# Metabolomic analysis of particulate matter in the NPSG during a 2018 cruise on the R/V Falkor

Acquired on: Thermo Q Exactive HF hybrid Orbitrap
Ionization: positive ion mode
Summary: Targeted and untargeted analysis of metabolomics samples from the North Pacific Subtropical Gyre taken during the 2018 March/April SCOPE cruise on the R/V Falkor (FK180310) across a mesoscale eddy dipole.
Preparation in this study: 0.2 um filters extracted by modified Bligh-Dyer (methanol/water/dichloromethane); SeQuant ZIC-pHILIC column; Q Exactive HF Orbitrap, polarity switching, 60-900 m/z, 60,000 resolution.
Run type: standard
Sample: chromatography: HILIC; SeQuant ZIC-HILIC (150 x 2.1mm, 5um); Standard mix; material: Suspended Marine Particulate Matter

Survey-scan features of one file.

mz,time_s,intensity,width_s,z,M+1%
197.995,1025,8.1e4,157,-,-
65.012,1025,4.9e4,212,-,-
649.883,1025,4.3e4,90,-,-
348.202,1027,4.9e4,65,-,-
102.067,1027,3.8e4,9,-,-
354.940,1029,4.5e4,29,-,-
183.032,1030,8.0e4,8,-,-
163.098,1030,4.0e4,11,-,-
283.154,1030,3.9e4,8,-,-
249.185,1032,3.8e4,22,-,-
135.081,1033,4.9e4,43,-,-
73.077,1033,4.6e4,189,-,-
136.087,1033,4.3e4,48,-,-
227.024,1033,4.1e4,118,-,-
123.112,1035,4.2e4,8,-,-
212.128,1035,3.8e4,56,-,-
149.060,1036,5.1e4,72,-,-
380.228,1037,5.0e4,117,-,-
254.999,1037,3.9e4,17,-,-
98.072,1038,1.2e5,27,-,-
309.041,1038,4.6e4,75,-,-
211.097,1038,3.8e4,21,-,-
202.997,1039,1.2e5,8,-,-
120.973,1039,6.3e4,16,-,-
274.274,1039,4.0e4,31,-,-
236.953,1039,4.0e4,14,-,-
543.942,1039,3.9e4,112,-,-
172.133,1039,3.8e4,41,-,-
214.971,1040,3.9e4,39,-,-
128.071,1040,3.8e4,28,-,-
130.098,1041,4.5e4,41,-,-
118.986,1041,5.2e4,64,-,-
136.000,1041,3.9e4,13,-,-
285.170,1041,3.8e4,5,-,-
117.989,1041,3.8e4,32,-,-
140.082,1042,6.5e4,33,-,-
238.115,1042,5.6e4,19,-,-
74.531,1042,5.2e4,70,-,-
136.996,1042,3.8e4,11,-,-
114.956,1043,2.3e5,116,-,-
